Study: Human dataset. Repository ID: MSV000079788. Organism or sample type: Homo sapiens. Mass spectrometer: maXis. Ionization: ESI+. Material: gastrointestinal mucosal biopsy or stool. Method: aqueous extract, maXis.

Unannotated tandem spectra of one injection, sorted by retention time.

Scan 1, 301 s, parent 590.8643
{"masses": [226.1519, 213.0840, 201.1225, 177.1099, 175.0750, 173.1290, 144.0755, 133.0853, 129.1014, 120.0835], "heights": [26, 21, 21, 63, 18, 19, 20, 100, 27, 17]}

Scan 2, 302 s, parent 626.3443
{"masses": [626.3466, 624.0310, 623.0307, 622.0247, 541.0064, 221.1357, 177.1106, 166.0894, 144.0759, 133.0859], "heights": [100, 28, 100, 6, 11, 7, 11, 10, 17, 10]}

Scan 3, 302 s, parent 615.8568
{"masses": [221.1381, 188.1032, 178.1151, 177.1111, 166.0876, 144.0744, 133.0858, 124.0823, 122.0612, 102.0675], "heights": [15, 13, 17, 80, 30, 61, 100, 18, 14, 14]}

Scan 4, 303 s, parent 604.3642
{"masses": [240.1358, 187.0753, 177.1104, 168.1090, 155.0989, 133.0841, 133.0616, 129.1028, 124.0804, 102.0667], "heights": [18, 19, 50, 23, 32, 100, 19, 17, 67, 38]}

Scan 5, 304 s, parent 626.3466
{"masses": [626.3480, 624.0312, 623.0303, 622.0255, 542.0096, 541.0039, 540.0063, 478.9944, 177.1109, 129.1001], "heights": [31, 35, 100, 6, 6, 9, 6, 9, 6, 9]}

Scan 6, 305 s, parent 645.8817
{"masses": [221.1375, 199.1214, 188.1039, 178.1144, 177.1113, 166.0895, 155.0961, 146.0941, 144.0762, 133.0853], "heights": [27, 16, 20, 19, 67, 59, 16, 15, 84, 100]}

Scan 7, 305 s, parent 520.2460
{"masses": [285.1333, 257.1380, 237.1225, 235.1184, 207.1233, 192.1023, 174.0912, 136.0751, 120.0801, 110.0714], "heights": [27, 23, 100, 45, 28, 22, 17, 48, 21, 43]}

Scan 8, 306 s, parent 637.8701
{"masses": [602.0231, 188.1016, 177.1110, 166.0894, 144.0752, 134.0898, 133.0860, 124.0798, 117.0913, 102.0667], "heights": [16, 13, 51, 28, 34, 15, 100, 16, 15, 20]}

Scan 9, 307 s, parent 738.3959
{"masses": [451.2701, 350.2206, 237.1363, 214.1198, 203.1394, 166.0632, 159.0917, 132.1031, 129.1036, 110.0727], "heights": [47, 89, 100, 39, 84, 46, 48, 83, 58, 42]}

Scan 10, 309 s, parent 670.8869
{"masses": [670.8861, 221.1408, 188.1071, 177.1146, 166.0932, 144.0788, 133.0878, 129.1051, 120.0842, 110.0761], "heights": [100, 7, 8, 9, 10, 17, 19, 13, 13, 11]}

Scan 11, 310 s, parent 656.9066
{"masses": [221.1458, 177.1118, 175.1001, 166.0938, 159.0909, 144.0784, 136.0765, 133.0876, 129.1040, 102.0687], "heights": [27, 43, 20, 22, 28, 30, 20, 100, 24, 39]}

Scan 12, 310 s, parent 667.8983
{"masses": [623.0458, 622.0311, 221.1405, 177.1147, 155.0993, 133.0865, 129.1030, 124.0813, 120.0793, 102.0680], "heights": [16, 100, 14, 32, 28, 54, 15, 31, 14, 17]}

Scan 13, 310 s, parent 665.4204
{"masses": [623.0314, 622.0292, 188.1023, 177.1134, 173.1323, 133.0889, 129.1023, 124.0794, 120.0820, 115.0526], "heights": [10, 100, 10, 24, 9, 16, 14, 13, 33, 11]}

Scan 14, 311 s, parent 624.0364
{"masses": [624.0390, 622.0340, 558.0195, 540.0086, 477.9924, 475.9958, 455.9878, 393.9730], "heights": [2, 100, 3, 11, 4, 3, 2, 3]}

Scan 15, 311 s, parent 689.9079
{"masses": [507.2736, 221.1374, 188.1032, 177.1117, 166.0900, 155.0976, 144.0771, 134.0880, 133.0861, 129.1015], "heights": [22, 30, 30, 89, 57, 21, 82, 21, 100, 15]}

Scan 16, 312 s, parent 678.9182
{"masses": [221.1367, 177.1111, 175.0929, 166.0878, 155.0960, 144.0753, 133.0858, 129.1022, 124.0797, 102.0667], "heights": [20, 54, 17, 25, 21, 38, 100, 19, 14, 15]}

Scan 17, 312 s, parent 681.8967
{"masses": [622.0231, 283.1740, 221.1401, 177.1114, 166.0908, 155.1000, 133.0858, 129.1010, 124.0805, 120.0818], "heights": [25, 23, 27, 64, 27, 24, 100, 53, 42, 26]}

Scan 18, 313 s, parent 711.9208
{"masses": [265.1614, 221.1374, 188.1023, 177.1107, 166.0896, 144.0765, 136.0753, 133.0853, 129.1024, 120.0802], "heights": [18, 27, 26, 75, 50, 61, 22, 100, 22, 21]}

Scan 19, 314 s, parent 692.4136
{"masses": [178.1151, 177.1113, 155.0967, 146.0937, 136.0751, 133.0851, 129.1023, 124.0804, 110.0715, 102.0679], "heights": [14, 65, 24, 30, 16, 100, 27, 37, 19, 42]}

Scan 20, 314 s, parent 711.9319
{"masses": [300.1235, 260.1101, 187.1464, 186.1255, 177.1133, 166.0913, 136.0783, 133.0874, 129.1041, 120.0830], "heights": [26, 63, 41, 26, 45, 36, 31, 40, 100, 38]}

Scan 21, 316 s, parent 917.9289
{"masses": [297.2018, 245.1401, 227.1105, 218.1470, 217.1444, 212.1105, 172.1212, 166.0920, 136.0806, 129.1070], "heights": [10, 19, 10, 10, 100, 14, 35, 10, 19, 53]}

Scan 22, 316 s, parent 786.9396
{"masses": [245.1401, 227.1107, 223.1146, 217.1440, 212.1100, 172.1208, 166.0919, 136.0801, 129.1069, 120.0849], "heights": [20, 19, 19, 100, 27, 47, 33, 60, 79, 32]}

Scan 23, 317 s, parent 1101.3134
{"masses": [740.4174, 297.2015, 245.1396, 223.1145, 218.1464, 217.1439, 212.1094, 172.1211, 136.0796, 129.1063], "heights": [11, 14, 24, 10, 11, 100, 13, 25, 13, 27]}

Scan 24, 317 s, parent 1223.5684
{"masses": [740.4158, 541.2809, 325.1978, 297.2010, 245.1396, 218.1467, 217.1437, 212.1103, 172.1209, 129.1067], "heights": [14, 8, 10, 9, 24, 9, 100, 12, 21, 25]}

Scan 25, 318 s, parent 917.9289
{"masses": [297.2018, 245.1399, 230.1211, 227.1104, 217.1445, 212.1103, 172.1209, 166.0917, 136.0803, 129.1070], "heights": [14, 18, 12, 14, 100, 16, 41, 13, 30, 61]}

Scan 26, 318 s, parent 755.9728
{"masses": [232.1350, 221.1445, 210.1229, 188.1084, 177.1175, 166.0953, 144.0823, 133.0906, 129.1071, 120.0844], "heights": [20, 18, 15, 36, 84, 64, 49, 100, 24, 17]}

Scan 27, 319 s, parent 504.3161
{"masses": [221.1466, 218.1083, 196.0920, 177.1170, 166.0949, 146.0990, 144.0809, 133.0900, 124.0828, 102.0709], "heights": [25, 15, 14, 75, 27, 23, 43, 100, 15, 21]}

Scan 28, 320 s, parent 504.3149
{"masses": [178.1201, 177.1161, 174.0791, 166.0961, 155.1029, 152.0657, 146.0960, 144.0788, 133.0898, 102.0686], "heights": [14, 67, 18, 21, 14, 11, 16, 17, 100, 27]}

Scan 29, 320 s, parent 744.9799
{"masses": [251.1559, 217.1446, 177.1171, 166.0909, 144.0796, 136.0804, 133.0904, 124.0823, 120.0842, 101.0733], "heights": [38, 34, 59, 41, 29, 98, 100, 26, 36, 26]}

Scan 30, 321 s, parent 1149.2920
{"masses": [766.2141, 485.2428, 339.1713, 329.1537, 256.1328, 230.1164, 216.1017, 136.0779, 129.1045, 120.0827], "heights": [60, 61, 50, 66, 49, 57, 48, 81, 100, 47]}

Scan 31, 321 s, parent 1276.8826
{"masses": [766.2136, 593.1584, 485.2410, 462.1156, 339.1705, 329.1531, 256.1317, 136.0782, 129.1042, 104.0542], "heights": [100, 51, 100, 51, 50, 56, 47, 61, 75, 48]}

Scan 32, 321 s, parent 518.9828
{"masses": [221.1393, 210.1207, 177.1142, 166.0904, 146.0970, 144.0790, 137.0658, 133.0876, 124.0828, 102.0683], "heights": [18, 12, 67, 26, 17, 30, 13, 100, 13, 22]}

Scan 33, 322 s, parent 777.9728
{"masses": [260.1105, 201.1267, 187.1445, 177.1141, 166.0928, 144.0787, 136.0777, 133.0888, 129.1042, 120.0828], "heights": [55, 38, 36, 79, 58, 60, 59, 100, 84, 60]}

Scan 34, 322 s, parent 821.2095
{"masses": [237.1349, 230.1163, 216.1002, 166.0889, 141.1040, 136.0779, 129.1044, 120.0826, 110.0730, 104.0543], "heights": [14, 14, 15, 49, 16, 100, 51, 62, 40, 13]}

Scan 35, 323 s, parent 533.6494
{"masses": [437.2380, 221.1366, 188.1047, 177.1120, 174.0716, 166.0893, 146.0939, 144.0768, 134.0902, 133.0860], "heights": [15, 37, 33, 94, 14, 34, 17, 54, 17, 100]}

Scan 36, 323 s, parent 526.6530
{"masses": [437.2319, 393.2075, 221.1369, 177.1112, 155.1005, 146.0941, 144.0770, 133.0860, 124.0803, 102.0679], "heights": [13, 12, 14, 65, 11, 14, 33, 100, 31, 38]}

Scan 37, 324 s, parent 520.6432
{"masses": [221.1385, 178.1197, 177.1122, 155.0976, 146.0936, 134.0883, 133.0861, 124.0804, 111.0721, 102.0679], "heights": [8, 8, 35, 21, 13, 7, 100, 32, 8, 24]}

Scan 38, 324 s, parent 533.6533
{"masses": [221.1389, 177.1129, 166.0909, 155.0971, 152.0594, 146.0947, 144.0782, 133.0869, 124.0815, 102.0677], "heights": [26, 59, 23, 18, 16, 22, 35, 100, 21, 25]}

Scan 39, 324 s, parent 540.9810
{"masses": [221.1397, 188.1062, 177.1121, 166.0905, 155.0992, 146.0937, 144.0765, 133.0862, 124.0816, 102.0680], "heights": [19, 25, 88, 48, 20, 36, 70, 100, 25, 46]}

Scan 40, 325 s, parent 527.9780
{"masses": [525.2867, 437.2372, 177.1112, 166.0898, 155.1019, 146.0930, 144.0774, 133.0870, 124.0814, 102.0694], "heights": [24, 22, 100, 23, 18, 30, 20, 88, 18, 18]}

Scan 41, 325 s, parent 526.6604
{"masses": [394.2081, 195.0471, 178.1141, 177.1138, 146.0959, 144.0771, 133.0861, 124.0800, 111.0707, 102.0688], "heights": [15, 18, 31, 43, 28, 33, 100, 31, 16, 47]}

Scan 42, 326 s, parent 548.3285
{"masses": [481.2660, 221.1387, 188.1012, 177.1121, 166.0910, 146.0934, 144.0771, 133.0869, 124.0814, 102.0676], "heights": [13, 27, 13, 76, 29, 16, 42, 100, 26, 23]}

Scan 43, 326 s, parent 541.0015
{"masses": [221.1388, 177.1130, 168.1075, 155.0985, 146.0927, 144.0780, 134.0888, 133.0867, 124.0812, 102.0684], "heights": [19, 55, 12, 17, 25, 17, 9, 100, 29, 25]}

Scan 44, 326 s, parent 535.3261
{"masses": [178.1163, 177.1122, 175.1000, 155.1008, 146.0932, 133.0868, 131.0718, 124.0815, 117.0924, 102.0681], "heights": [29, 66, 13, 23, 23, 100, 24, 60, 17, 67]}

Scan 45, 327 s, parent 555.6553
{"masses": [221.1386, 210.1133, 188.1045, 177.1120, 166.0903, 144.0789, 134.0884, 133.0866, 124.0811, 102.0675], "heights": [24, 19, 19, 54, 33, 46, 17, 100, 19, 27]}

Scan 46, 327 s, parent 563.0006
{"masses": [221.1374, 188.1024, 177.1111, 174.0724, 166.0899, 146.0921, 144.0765, 133.0858, 124.0810, 102.0672], "heights": [25, 26, 87, 18, 34, 20, 65, 100, 29, 37]}

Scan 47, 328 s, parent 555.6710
{"masses": [393.2119, 221.1379, 177.1116, 166.0898, 155.0999, 146.0946, 144.0763, 133.0852, 124.0798, 102.0671], "heights": [8, 16, 47, 14, 10, 17, 20, 100, 23, 30]}

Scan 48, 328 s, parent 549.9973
{"masses": [221.1365, 177.1112, 155.1012, 146.0941, 144.0751, 133.0858, 131.0710, 124.0797, 111.0720, 102.0674], "heights": [6, 57, 9, 11, 7, 100, 7, 29, 7, 51]}

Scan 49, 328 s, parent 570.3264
{"masses": [232.1286, 221.1355, 188.1034, 177.1118, 174.0732, 166.0888, 146.0928, 144.0765, 138.0323, 133.0855], "heights": [21, 34, 44, 100, 20, 31, 22, 96, 22, 94]}

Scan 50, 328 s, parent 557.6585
{"masses": [393.2060, 177.1108, 168.1098, 155.0985, 146.0910, 144.0770, 133.0865, 124.0799, 111.0739, 102.0677], "heights": [17, 64, 14, 15, 31, 13, 100, 27, 11, 37]}

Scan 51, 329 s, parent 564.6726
{"masses": [177.1118, 168.1068, 166.0885, 155.0991, 146.0940, 134.0909, 133.0864, 131.0699, 124.0809, 102.0681], "heights": [30, 11, 12, 10, 26, 10, 100, 10, 20, 33]}

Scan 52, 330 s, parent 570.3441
{"masses": [221.1385, 177.1129, 168.1083, 166.0892, 155.0984, 146.0955, 144.0776, 133.0867, 124.0823, 102.0686], "heights": [12, 38, 11, 18, 11, 16, 20, 100, 28, 34]}

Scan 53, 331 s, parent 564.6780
{"masses": [313.1972, 221.1386, 183.1558, 177.1150, 155.0987, 146.0966, 133.0868, 131.0677, 124.0815, 102.0685], "heights": [13, 15, 13, 36, 19, 13, 100, 17, 31, 59]}

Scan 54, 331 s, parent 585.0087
{"masses": [558.0143, 177.1129, 166.0902, 155.1000, 146.0933, 144.0782, 133.0868, 131.0713, 124.0818, 102.0691], "heights": [17, 100, 30, 26, 27, 35, 94, 16, 28, 51]}

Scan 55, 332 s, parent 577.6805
{"masses": [199.1248, 177.1129, 168.1062, 166.0904, 155.1004, 146.0931, 144.0781, 133.0868, 124.0809, 102.0682], "heights": [10, 71, 11, 10, 36, 14, 8, 100, 40, 46]}

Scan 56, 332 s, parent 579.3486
{"masses": [221.1315, 178.1154, 177.1115, 166.0891, 155.0988, 146.0933, 133.0855, 124.0805, 111.0708, 102.0671], "heights": [9, 8, 31, 8, 28, 15, 100, 16, 10, 31]}

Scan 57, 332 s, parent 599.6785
{"masses": [254.1432, 221.1374, 210.1129, 188.1041, 177.1111, 166.0892, 144.0765, 133.0852, 124.0809, 102.0683], "heights": [17, 40, 21, 25, 85, 46, 52, 100, 24, 34]}

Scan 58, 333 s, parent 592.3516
{"masses": [177.1118, 166.0895, 155.0983, 146.0931, 144.0762, 133.0859, 124.0797, 111.0698, 110.0702, 102.0675], "heights": [64, 32, 20, 32, 25, 100, 44, 12, 16, 26]}

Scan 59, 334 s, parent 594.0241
{"masses": [199.1244, 188.1046, 177.1121, 175.0960, 155.0988, 146.0935, 133.0862, 129.1011, 124.0796, 102.0673], "heights": [18, 14, 45, 14, 16, 20, 100, 14, 51, 49]}

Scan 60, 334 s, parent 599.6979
{"masses": [188.1013, 177.1104, 166.0880, 152.0545, 146.0930, 144.0748, 134.0848, 133.0864, 131.0692, 102.0679], "heights": [20, 66, 22, 13, 22, 19, 17, 100, 17, 42]}

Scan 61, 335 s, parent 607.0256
{"masses": [232.1257, 221.1404, 177.1117, 166.0897, 155.0971, 146.0945, 144.0786, 133.0854, 124.0799, 102.0665], "heights": [14, 14, 66, 30, 21, 21, 28, 100, 40, 51]}

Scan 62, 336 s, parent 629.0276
{"masses": [265.1635, 232.1288, 221.1384, 188.1025, 177.1118, 166.0909, 144.0771, 136.0755, 133.0845, 110.0697], "heights": [24, 23, 31, 35, 72, 89, 64, 22, 100, 24]}

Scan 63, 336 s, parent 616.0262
{"masses": [221.1364, 202.1210, 177.1103, 155.0973, 146.0932, 144.0775, 133.0862, 124.0799, 120.0795, 102.0676], "heights": [26, 25, 100, 30, 35, 58, 93, 32, 32, 32]}

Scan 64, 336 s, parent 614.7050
{"masses": [235.1149, 221.1382, 188.1041, 177.1093, 155.1003, 146.0925, 144.0796, 133.0852, 124.0800, 102.0673], "heights": [17, 17, 19, 94, 22, 19, 25, 100, 26, 52]}

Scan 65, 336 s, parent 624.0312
{"masses": [622.0286, 558.0142, 540.0052, 477.9877, 475.9917, 455.9856, 413.9746, 393.9688], "heights": [100, 4, 11, 5, 3, 3, 2, 3]}

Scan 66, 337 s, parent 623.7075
{"masses": [622.0272, 558.0135, 540.0034, 477.9870, 475.9902, 455.9850, 413.9726, 393.9681], "heights": [100, 4, 11, 5, 3, 2, 2, 3]}

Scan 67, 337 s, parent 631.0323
{"masses": [221.1396, 177.1114, 166.0873, 155.0955, 146.0916, 144.0759, 133.0863, 124.0807, 120.0791, 102.0671], "heights": [24, 76, 25, 40, 100, 37, 82, 59, 32, 34]}

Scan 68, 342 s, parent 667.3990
{"masses": [623.0286, 622.0263, 540.0094, 209.1003, 155.0977, 133.0826, 130.0635, 129.1012, 120.0798, 102.0684], "heights": [30, 100, 15, 9, 13, 16, 9, 11, 26, 16]}

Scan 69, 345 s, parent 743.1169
{"masses": [318.1650, 282.1415, 221.1132, 209.1002, 199.1082, 171.1130, 159.0916, 129.1017, 120.0808, 110.0704], "heights": [65, 36, 41, 27, 37, 37, 76, 41, 100, 44]}

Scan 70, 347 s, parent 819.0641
{"masses": [436.2285, 365.1906, 337.1975, 318.1648, 300.1538, 221.1127, 199.1070, 171.1120, 120.0807, 110.0708], "heights": [25, 26, 23, 100, 20, 22, 51, 25, 33, 34]}

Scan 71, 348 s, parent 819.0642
{"masses": [365.1926, 337.1964, 319.1683, 318.1638, 282.1441, 221.1118, 199.1067, 171.1125, 120.0802, 110.0714], "heights": [30, 20, 22, 100, 21, 23, 39, 32, 63, 32]}

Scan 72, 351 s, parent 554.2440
{"masses": [554.2449, 537.2261, 536.2418, 518.2278, 500.2217, 363.1784, 335.1083, 199.1002, 110.0703, 105.0696], "heights": [100, 8, 17, 13, 11, 11, 8, 8, 11, 14]}

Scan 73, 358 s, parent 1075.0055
{"masses": [683.3379, 612.2949, 541.2627, 471.2299, 470.2222, 364.1309, 341.1796, 242.1115, 217.0826, 129.1025], "heights": [71, 100, 56, 60, 93, 50, 97, 58, 48, 91]}

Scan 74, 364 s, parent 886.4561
{"masses": [326.2400, 227.1732, 201.1225, 201.0881, 199.1802, 159.0914, 136.0752, 129.1024, 120.0796, 110.0718], "heights": [89, 99, 65, 44, 62, 81, 100, 50, 61, 38]}

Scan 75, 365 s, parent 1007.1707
{"masses": [804.8876, 399.1881, 370.2089, 284.1207, 185.0934, 181.0965, 173.1291, 159.0929, 129.1039, 120.0801], "heights": [30, 31, 33, 28, 30, 32, 43, 100, 68, 33]}

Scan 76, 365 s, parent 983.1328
{"masses": [486.2465, 355.1942, 226.1160, 213.0856, 201.0853, 197.1285, 159.0916, 129.1024, 120.0782, 101.0716], "heights": [22, 30, 22, 27, 30, 24, 100, 81, 29, 23]}

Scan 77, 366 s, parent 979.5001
{"masses": [525.3000, 318.1774, 269.1477, 227.1027, 185.0920, 159.0912, 132.0766, 130.0644, 129.1014, 120.0804], "heights": [16, 22, 14, 17, 16, 100, 14, 27, 24, 20]}

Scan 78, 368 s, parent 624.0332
{"masses": [624.0329, 622.0295, 558.0148, 540.0046, 477.9879, 475.9921, 455.9863, 415.9714, 413.9759, 393.9693], "heights": [2, 100, 4, 11, 6, 3, 3, 2, 2, 3]}

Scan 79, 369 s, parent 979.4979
{"masses": [560.8090, 455.2150, 200.1399, 169.1349, 169.0933, 159.0909, 130.0622, 129.1010, 112.0856, 110.0709], "heights": [38, 33, 36, 33, 44, 100, 66, 73, 33, 48]}

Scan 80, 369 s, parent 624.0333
{"masses": [624.0338, 622.0290, 558.0154, 540.0049, 477.9885, 475.9913, 455.9866, 415.9703, 413.9752, 393.9694], "heights": [2, 100, 4, 13, 5, 3, 3, 2, 2, 3]}

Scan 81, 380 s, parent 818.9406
{"masses": [280.1379, 226.1217, 187.0705, 171.1099, 171.0735, 159.0900, 136.0745, 129.1031, 120.0802, 110.0710], "heights": [44, 33, 30, 28, 26, 42, 59, 100, 82, 29]}

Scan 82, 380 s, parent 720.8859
{"masses": [298.1392, 296.1946, 270.1455, 249.1236, 216.1337, 169.0988, 141.1029, 129.1018, 120.0799, 110.0709], "heights": [21, 24, 29, 27, 35, 60, 56, 100, 76, 40]}

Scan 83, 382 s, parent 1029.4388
{"masses": [376.1688, 341.1447, 272.1056, 229.0988, 217.0824, 201.1038, 191.1173, 159.0921, 120.0808, 110.0717], "heights": [43, 25, 27, 39, 21, 30, 22, 17, 100, 17]}

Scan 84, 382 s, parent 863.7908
{"masses": [272.1241, 226.1184, 186.1218, 181.0967, 171.0759, 159.0877, 136.0766, 129.1020, 120.0802, 110.0720], "heights": [31, 29, 36, 36, 31, 31, 80, 100, 69, 37]}

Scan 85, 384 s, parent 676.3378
{"masses": [364.1482, 344.1621, 316.1679, 245.0947, 217.0807, 205.0965, 188.0695, 129.1021, 120.0816, 104.0536], "heights": [41, 41, 22, 83, 62, 38, 100, 67, 24, 51]}

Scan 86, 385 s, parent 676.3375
{"masses": [344.1624, 276.1357, 245.0960, 242.1848, 205.0956, 188.0692, 129.1003, 120.0794, 110.0715, 104.0526], "heights": [41, 40, 100, 39, 97, 86, 70, 56, 82, 76]}

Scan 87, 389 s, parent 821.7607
{"masses": [268.1286, 228.1344, 196.0759, 183.1499, 166.0880, 136.0741, 129.1022, 120.0811, 110.0707, 102.0566], "heights": [31, 32, 33, 30, 33, 44, 100, 78, 46, 41]}

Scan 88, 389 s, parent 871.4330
{"masses": [544.2673, 310.1382, 240.1324, 216.0937, 197.1277, 159.0904, 129.1026, 120.0799, 110.0704, 101.0675], "heights": [28, 32, 31, 39, 34, 56, 100, 61, 48, 30]}

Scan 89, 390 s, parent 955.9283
{"masses": [471.3239, 284.1233, 237.1334, 213.0873, 166.0594, 159.0905, 136.0769, 129.1014, 120.0802, 110.0710], "heights": [43, 37, 100, 35, 51, 44, 40, 66, 66, 41]}

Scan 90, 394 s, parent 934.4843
{"masses": [426.2224, 244.0915, 230.1138, 227.1000, 155.0827, 136.0758, 129.1022, 120.0798, 104.0525, 102.0537], "heights": [28, 25, 23, 31, 23, 25, 65, 100, 27, 23]}

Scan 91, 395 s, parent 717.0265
{"masses": [326.1674, 240.0935, 198.0878, 159.0759, 155.0885, 136.0744, 129.1017, 129.0658, 110.0703, 101.0732], "heights": [36, 33, 40, 42, 42, 51, 100, 40, 49, 44]}

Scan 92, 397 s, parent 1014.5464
{"masses": [673.3245, 350.2188, 253.1157, 237.1324, 166.0870, 159.0927, 136.0753, 129.1013, 120.0799, 110.0714], "heights": [38, 42, 35, 100, 56, 43, 54, 39, 43, 36]}

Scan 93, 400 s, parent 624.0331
{"masses": [624.0316, 622.0295, 558.0142, 540.0049, 477.9879, 475.9927, 455.9865, 413.9767, 393.9691], "heights": [2, 100, 4, 13, 5, 3, 3, 2, 3]}

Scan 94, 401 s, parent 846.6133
{"masses": [253.1169, 237.1331, 220.1072, 217.1349, 197.1289, 166.0847, 159.0899, 136.0758, 129.1015, 120.0809], "heights": [29, 46, 27, 37, 28, 52, 51, 100, 73, 75]}

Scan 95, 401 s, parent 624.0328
{"masses": [624.0317, 622.0292, 558.0149, 540.0051, 477.9880, 475.9931, 455.9872, 393.9696], "heights": [2, 100, 4, 13, 5, 4, 3, 4]}

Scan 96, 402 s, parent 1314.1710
{"masses": [453.2395, 397.2048, 298.1789, 284.1216, 191.1189, 143.1170, 141.1022, 136.0740, 129.1025, 120.0806], "heights": [29, 31, 29, 42, 40, 42, 28, 55, 79, 100]}

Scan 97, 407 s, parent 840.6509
{"masses": [298.1382, 213.1591, 212.1003, 209.1009, 185.1646, 171.1120, 136.0749, 129.1020, 120.0811, 110.0710], "heights": [36, 33, 43, 35, 55, 34, 33, 44, 50, 100]}

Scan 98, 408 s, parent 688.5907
{"masses": [209.1012, 187.1426, 185.1640, 171.1125, 166.0606, 159.0921, 136.0751, 129.1018, 120.0802, 110.0709], "heights": [25, 19, 28, 19, 35, 18, 50, 85, 100, 100]}

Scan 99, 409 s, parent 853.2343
{"masses": [451.2645, 240.1329, 228.1278, 217.1342, 207.1085, 201.1215, 136.0758, 129.1011, 120.0793, 110.0701], "heights": [25, 25, 30, 25, 35, 42, 66, 100, 83, 62]}

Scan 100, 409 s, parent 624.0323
{"masses": [624.0339, 622.0294, 558.0152, 540.0051, 477.9891, 475.9939, 455.9864, 413.9748, 393.9701, 331.9526], "heights": [2, 100, 4, 12, 5, 4, 3, 2, 3, 2]}
